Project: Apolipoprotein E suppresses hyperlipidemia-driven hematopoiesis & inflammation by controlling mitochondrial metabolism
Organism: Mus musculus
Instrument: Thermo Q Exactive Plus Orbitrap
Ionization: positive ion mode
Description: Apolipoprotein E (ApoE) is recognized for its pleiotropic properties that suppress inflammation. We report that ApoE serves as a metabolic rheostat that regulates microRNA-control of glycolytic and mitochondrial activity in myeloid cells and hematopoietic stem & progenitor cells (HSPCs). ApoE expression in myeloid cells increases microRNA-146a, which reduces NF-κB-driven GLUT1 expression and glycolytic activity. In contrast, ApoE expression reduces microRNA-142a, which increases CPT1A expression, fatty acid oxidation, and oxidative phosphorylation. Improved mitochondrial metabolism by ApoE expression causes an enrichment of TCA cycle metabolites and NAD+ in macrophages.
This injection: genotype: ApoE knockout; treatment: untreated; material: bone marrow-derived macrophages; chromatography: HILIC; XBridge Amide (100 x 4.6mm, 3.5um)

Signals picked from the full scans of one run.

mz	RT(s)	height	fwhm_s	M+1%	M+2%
79.9872	536	3.2e5	13	-	-
789.7929	536	2.6e5	7	-	-
693.8154	536	2.5e5	7	-	-
319.0187	536	2.0e5	12	-	-
136.9983	536	1.9e5	15	-	-
387.9359	536	1.8e5	10	-	-
140.9424	536	1.3e5	10	-	-
291.9747	536	1.3e5	12	-	-
378.9261	536	1.2e5	15	-	-
257.8999	536	9.0e4	7	-	-
279.9529	536	7.6e4	13	-	-
80.0157	536	6.4e4	18	-	-
196.9611	538	9.8e5	17	-	-
336.8896	538	8.9e5	10	-	-
724.8000	538	5.2e5	8	-	-
434.8664	538	3.6e5	10	-	-
726.7989	538	3.2e5	10	-	-
121.0163	538	3.0e5	18	-	-
116.8908	538	2.8e5	17	-	-
208.0135	538	2.7e5	15	-	-
122.9244	538	1.9e5	15	-	-
474.9062	538	1.6e5	15	-	-
220.9014	538	1.6e5	13	-	-
80.9868	538	1.6e5	20	-	-
138.9324	538	1.6e5	12	-	-
318.8781	538	1.6e5	10	-	-
313.1059	538	1.5e5	10	-	-
152.9349	538	1.4e5	13	-	-
198.9594	538	1.4e5	17	-	-
264.9275	538	1.2e5	12	-	-
164.9350	538	9.1e4	10	-	-
492.8807	538	7.1e4	12	-	-
129.1023	538	7.0e4	17	-	-
83.2222	538	6.9e4	7	-	-
238.9132	539	1.1e6	12	-	-
310.8469	539	1.0e6	12	-	-
512.8739	539	9.0e5	12	11	32
210.8726	539	8.9e5	12	-	-
392.9057	539	6.4e5	15	-	-
406.8260	539	5.7e5	12	-	-
234.9073	539	5.7e5	12	-	-
610.8494	539	4.5e5	10	-	-
212.8700	539	4.4e5	12	-	-
504.8034	539	4.2e5	10	-	-
408.8237	539	3.7e5	12	-	-
284.9922	539	3.3e5	8	-	-
506.8006	539	3.1e5	10	-	-
182.9455	539	2.9e5	8	-	-
532.8437	539	2.7e5	10	-	-
490.8829	539	2.6e5	13	-	-
312.8448	539	2.6e5	12	-	-
604.7778	539	2.4e5	8	-	-
822.7760	539	2.3e5	8	-	-
602.7800	539	2.2e5	10	-	-
290.8834	539	2.2e5	10	-	-
612.8476	539	2.0e5	10	-	-
165.9666	539	2.0e5	15	-	-
708.8262	539	1.9e5	7	-	-
178.8733	539	1.8e5	13	-	-
630.8210	539	1.6e5	8	-	-
824.7742	539	1.6e5	8	-	-
136.9599	539	1.5e5	12	-	-
77.9263	539	1.5e5	10	-	-
700.7547	539	1.3e5	7	-	-
588.8590	539	1.2e5	12	-	-
410.8217	539	9.8e4	7	-	-
312.9016	539	8.7e4	20	-	-
318.9561	539	7.6e4	7	-	-
321.1305	539	7.0e4	13	-	-
77.0709	539	6.5e4	15	-	-
490.8273	539	6.1e4	8	-	-
69.0448	539	6.0e4	15	-	-
294.9290	541	8.0e5	20	-	-
176.8752	541	7.5e5	13	-	-
237.9787	541	6.0e5	34	9	-
278.9515	541	5.3e5	20	-	-
376.9289	541	4.1e5	17	20	-
292.8752	541	3.5e5	15	-	-
282.9798	541	2.9e5	15	-	-
79.9924	541	2.9e5	14	-	-
196.9523	541	2.4e5	32	-	-
398.9227	541	2.4e5	15	-	-
136.9504	541	2.1e5	13	-	-
294.8730	541	1.9e5	14	-	-
234.9010	541	1.8e5	10	-	-
280.9493	541	1.7e5	18	-	-
394.9036	541	1.7e5	15	-	-
168.9487	541	1.6e5	15	-	-
136.9285	541	1.5e5	13	-	-
296.9270	541	1.4e5	17	-	-
248.9921	541	1.2e5	8	-	-
390.8521	541	1.1e5	14	-	-
496.8995	541	1.1e5	13	-	-
710.8245	541	1.1e5	7	-	-
139.9146	541	9.6e4	19	-	-
377.0868	541	9.2e4	7	-	-
96.9276	541	9.0e4	7	-	-
284.8050	541	8.5e4	8	-	-
214.8679	541	8.5e4	13	-	-
372.8286	541	8.3e4	8	-	-
312.1108	541	8.2e4	12	-	-
286.8024	541	7.4e4	10	-	-
572.8827	541	5.5e4	7	-	-
238.9715	541	5.2e4	7	-	-
279.1103	543	6.2e5	15	14	-
156.0785	543	5.8e5	10	-	-
94.9296	543	3.9e5	17	-	-
148.9400	543	1.8e5	10	-	-
267.1102	543	1.6e5	14	-	-
488.8297	543	9.9e4	10	-	-
79.9928	543	8.1e4	7	-	-
392.8500	543	7.9e4	8	-	-
346.0714	543	6.5e4	10	-	-
313.8998	543	5.4e4	9	-	-
91.0583	543	5.0e4	14	-	-
245.1147	545	1.7e5	27	-	-
264.9873	545	1.0e5	7	-	-
232.0734	545	9.1e4	13	-	-
76.0393	545	7.5e4	9	-	-
277.1046	545	6.7e4	9	-	-
446.1354	545	5.9e4	9	-	-
281.0896	546	7.9e5	14	11	-
210.0527	546	2.7e5	12	-	-
194.8988	546	8.3e4	12	-	-
141.0658	546	7.8e4	9	-	-
152.0221	546	6.9e4	12	-	-
365.1565	546	6.1e4	9	-	-
223.0583	546	5.0e4	10	-	-
118.1226	548	4.7e5	12	-	-
146.1651	548	4.0e5	8	-	-
104.1070	548	2.9e5	14	-	-
268.0516	548	1.8e5	7	-	-
247.1662	548	1.7e5	10	-	-
219.0265	548	1.6e5	14	-	-
194.1175	548	1.3e5	8	-	-
279.0386	548	1.1e5	8	-	-
294.0736	548	7.8e4	14	-	-
224.0881	548	7.3e4	14	-	-
184.0454	548	7.0e4	10	-	-
114.0914	548	6.5e4	13	-	-
240.0651	548	6.4e4	7	-	-
198.0971	548	5.4e4	7	-	-
158.1176	548	5.2e4	7	-	-
111.0917	548	5.1e4	8	-	-
241.0084	550	9.9e5	12	-	-
301.0293	550	9.3e5	12	10	-
144.0421	550	8.3e5	10	-	-
74.0600	550	7.8e5	30	-	-
96.9218	550	7.2e5	8	-	-
230.0957	550	5.4e5	10	-	-
241.1545	550	4.0e5	10	15	-
122.0714	550	2.2e5	14	-	-
98.9187	550	1.7e5	8	-	-
229.1546	550	9.6e4	10	-	-
352.1264	550	6.9e4	10	-	-
125.0710	550	6.8e4	12	-	-
170.1289	550	6.0e4	8	-	-
239.9772	550	5.8e4	8	-	-
204.1231	550	4.8e4	7	-	-
222.0049	551	9.9e5	8	-	-
146.0811	551	5.6e5	25	-	-
260.9280	551	5.1e5	8	-	-
263.1366	551	4.2e5	7	-	-
161.9927	551	3.4e5	17	-	-
148.0038	551	2.6e5	7	-	-
180.9873	551	2.4e5	8	-	-
360.9577	551	2.1e5	7	-	-
344.1339	551	1.8e5	7	-	-
180.9785	551	1.3e5	7	-	-
150.9768	551	1.3e5	7	-	-
194.0786	551	1.2e5	7	-	-
344.9843	553	9.5e5	10	-	-
262.9816	553	7.0e5	8	-	-
426.9869	553	4.7e5	11	-	-
247.0040	553	4.7e5	8	-	-
508.9904	553	4.6e5	7	-	-
329.0069	553	4.2e5	8	-	-
169.9858	553	3.7e5	7	-	-
252.0776	553	3.0e5	8	-	-
359.1238	553	2.7e5	12	-	-
148.0344	553	1.9e5	7	-	-
104.9879	555	1.1e6	10	-	-
82.9449	555	6.6e5	23	-	-
121.9744	555	6.5e5	18	-	-
105.0382	555	4.0e5	7	-	-
176.0659	555	3.7e5	23	-	-
162.0500	555	3.5e5	20	-	-
123.9715	555	3.1e5	11	-	-
186.9637	555	2.6e5	7	-	-
104.9833	555	2.3e5	34	-	-
181.0086	555	2.0e5	8	-	-
280.1383	555	1.9e5	7	-	-
174.0138	555	1.7e5	11	-	-
328.9537	556	1.0e6	26	-	-
164.9480	556	5.1e5	23	-	-
299.0090	556	5.0e5	24	-	-
255.0578	556	4.4e5	10	-	-
831.4916	556	3.2e5	33	-	-
233.0758	556	2.8e5	8	-	-
251.0324	556	2.8e5	11	-	-
